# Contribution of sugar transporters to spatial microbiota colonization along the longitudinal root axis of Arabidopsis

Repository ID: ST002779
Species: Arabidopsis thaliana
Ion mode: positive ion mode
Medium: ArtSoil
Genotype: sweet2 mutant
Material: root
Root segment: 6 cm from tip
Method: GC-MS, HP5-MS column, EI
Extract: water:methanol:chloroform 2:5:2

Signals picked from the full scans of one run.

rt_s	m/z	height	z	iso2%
1023	213.1	6.8e3	-	-
1023	101.0	6.6e3	-	-
1023	355.3	6.6e3	-	-
1023	154.1	6.4e3	-	-
1023	125.1	6.4e3	-	-
1023	157.1	6.4e3	-	-
1023	285.2	6.4e3	1	-
1023	115.0	6.2e3	-	-
1023	283.2	5.8e3	1	-
1023	68.1	5.5e3	-	-
1023	123.1	5.5e3	-	-
1023	82.1	5.4e3	-	-
1023	269.1	5.1e3	-	-
1023	86.0	4.2e3	-	-
1023	87.0	4.2e3	-	-
1023	210.2	3.9e3	-	-
1023	189.1	3.6e3	-	-
1023	167.1	3.6e3	-	-
1023	113.0	3.6e3	-	-
1023	216.1	3.4e3	-	-
1023	139.1	3.2e3	-	-
1023	168.1	3.2e3	-	-
1023	153.1	3.1e3	-	-
1023	140.1	2.8e3	-	-
1023	237.2	2.4e3	-	-
1023	90.0	2.3e3	-	-
1023	266.2	2.2e3	-	-
1024	267.1	2.1e3	-	-
1025	291.1	1.1e4	-	-
1025	292.1	3.8e3	-	-
1025	293.1	2.2e3	1	-
1025	204.1	9.9e3	-	-
1026	225.0	4.1e3	-	-
1026	205.1	3.1e3	-	-
1026	389.1	2.7e3	1	-
1026	190.0	2.1e3	-	-
1026	332.1	2.1e3	-	-
1026	191.1	1.5e4	1	23
1026	217.1	1.2e4	-	-
1026	422.1	1.0e4	-	-
1026	398.1	9.7e3	-	-
1026	369.1	9.1e3	-	-
1026	270.1	7.4e3	-	-
1026	318.1	6.9e3	-	-
1026	301.1	6.7e3	-	-
1026	239.0	5.8e3	-	-
1026	345.1	5.6e3	-	-
1026	370.1	5.0e3	-	-
1026	423.1	4.6e3	-	-
1026	394.1	4.5e3	-	-
1026	181.0	4.2e3	-	-
1026	497.2	3.8e3	1	25
1026	308.1	3.7e3	-	-
1026	256.0	3.1e3	-	-
1026	306.1	3.0e3	-	-
1026	319.1	2.9e3	-	-
1026	383.1	2.8e3	1	25
1026	432.2	2.7e3	-	-
1026	424.1	2.5e3	1	-
1026	367.1	2.3e3	-	-
1026	371.1	2.1e3	-	-
1026	255.1	1.0e4	-	-
1026	587.3	8.8e3	1	27
1026	305.1	6.3e3	-	-
1026	407.1	5.4e3	1	-
1026	373.1	4.8e3	1	24
1026	387.1	4.2e3	1	-
1026	433.2	4.2e3	1	20
1026	169.0	3.6e3	-	-
1026	331.1	2.3e3	-	-
1026	399.1	3.5e3	-	-
1027	226.1	3.8e3	-	-
1027	167.0	2.7e3	-	-
1027	115.1	1.4e4	-	-
1027	244.1	1.3e4	1	12
1027	218.1	1.3e4	1	17
1027	230.1	7.3e3	-	-
1027	188.1	6.5e3	-	-
1027	116.0	6.5e3	-	-
1027	114.1	6.1e3	-	-
1027	253.0	4.5e3	-	-
1027	195.0	4.5e3	-	-
1027	172.0	4.3e3	-	-
1027	102.1	4.0e3	-	-
1027	142.0	3.7e3	-	-
1027	93.0	3.5e3	-	-
1027	98.0	3.3e3	-	-
1027	144.0	3.3e3	-	-
1027	170.0	3.2e3	-	-
1027	300.1	1.8e4	-	-
1027	100.1	1.7e4	-	-
1027	210.1	1.2e4	-	-
1027	324.1	1.2e4	-	-
1027	155.1	1.1e4	-	-
1027	297.1	1.1e4	1	-
1027	516.3	1.0e4	1	29
1027	259.1	9.7e3	1	13
1027	216.1	9.6e3	-	-
1027	274.1	9.4e3	1	22
1027	488.3	9.4e3	1	21
1027	154.0	7.3e3	-	-
1027	346.1	6.5e3	-	-
1027	139.0	5.9e3	-	-
1027	141.0	5.1e3	-	-
1027	232.1	5.1e3	-	-
1027	531.3	5.0e3	1	21
1027	347.1	4.5e3	1	18
1027	126.0	4.3e3	-	-
1027	258.1	4.2e3	-	-
1027	182.0	3.9e3	-	-
1027	84.0	3.8e3	-	-
1027	140.0	3.8e3	-	-
1027	197.1	3.7e3	-	-
1027	252.1	3.6e3	-	-
1027	80.0	3.4e3	-	-
1027	174.0	2.9e3	-	-
1027	231.0	2.8e3	-	-
1027	284.1	2.5e3	-	-
1027	179.0	2.3e3	-	-
1027	302.1	2.2e3	-	-
1028	426.2	7.7e3	1	18
1028	146.0	2.7e3	-	-
1028	112.0	2.5e3	-	-
1028	368.1	3.5e3	-	-
1029	338.1	3.7e3	-	-
1032	103.0	1.9e4	1	-
1032	334.1	1.5e4	-	-
1032	172.0	7.9e3	-	-
1032	335.2	7.6e3	1	14
1032	394.2	6.9e3	-	-
1032	235.1	3.4e3	-	-
1032	306.1	3.2e3	-	-
1032	277.1	2.4e3	-	-
1032	189.0	4.6e3	-	-
1032	305.1	4.3e3	-	-
1032	393.2	3.9e3	-	-
1032	221.0	3.8e3	-	-
1032	364.1	3.8e3	-	-
1032	173.0	3.5e3	-	-
1032	230.1	3.2e3	-	-
1032	365.2	3.1e3	1	23
1032	89.0	2.2e3	-	-
1032	262.1	2.1e3	-	-
1032	395.2	3.3e3	-	-
1033	81.0	4.2e3	-	-
1033	331.1	2.8e3	-	-
1033	233.0	2.1e3	-	-
1036	253.0	4.1e3	-	-
1037	295.1	9.0e3	1	22
1037	401.0	5.0e3	1	-
1037	327.0	4.1e3	1	24
1037	205.0	2.9e3	-	-
1038	341.0	1.1e4	1	23
1038	267.0	5.6e3	1	24
1038	415.0	4.3e3	-	-
1038	503.1	3.6e3	1	-
1038	325.0	3.5e3	-	-
1038	265.0	2.9e3	1	-
1038	369.1	2.8e3	-	-
1038	402.9	2.1e3	1	-
1040	70.1	3.4e3	-	-
1040	152.1	2.8e3	-	-
1040	123.1	2.4e3	-	-
1040	284.2	7.4e3	1	5
1043	331.1	3.4e3	-	-
1043	361.1	2.2e3	-	-
1043	368.1	4.1e3	-	-
1043	396.1	2.6e3	-	-
1043	100.0	2.1e3	-	-
1044	117.1	9.2e3	-	-
1044	116.0	4.5e3	-	-
1044	161.0	3.3e3	-	-
1053	393.1	3.7e3	1	18
1055	98.1	6.6e3	-	-
1055	85.0	4.2e3	-	-
1055	194.1	2.6e3	-	-
1057	205.0	4.2e3	-	-
1057	165.0	2.5e3	-	-
1057	319.1	4.8e3	1	-
1058	290.1	1.1e4	-	-
1058	291.1	4.3e3	-	-
1058	342.1	2.8e3	-	-
1058	253.0	2.5e3	-	-
1059	131.1	8.9e3	-	-
1062	221.1	1.1e4	1	18
1062	295.1	5.4e3	1	20
1062	369.1	3.3e3	1	-
1066	203.1	2.7e3	-	-
1068	355.3	5.1e3	1	-
1068	204.1	8.0e3	-	-
1069	218.1	4.9e3	-	-
1069	219.0	2.1e3	-	-
1070	315.1	1.9e4	1	15
1070	459.2	2.1e3	-	-
1070	217.1	1.5e4	-	-
1070	101.0	2.1e3	-	-
1070	129.0	5.5e3	-	-
1070	357.1	4.8e3	1	24
1070	299.0	1.6e4	1	17
1070	160.1	3.4e3	-	-
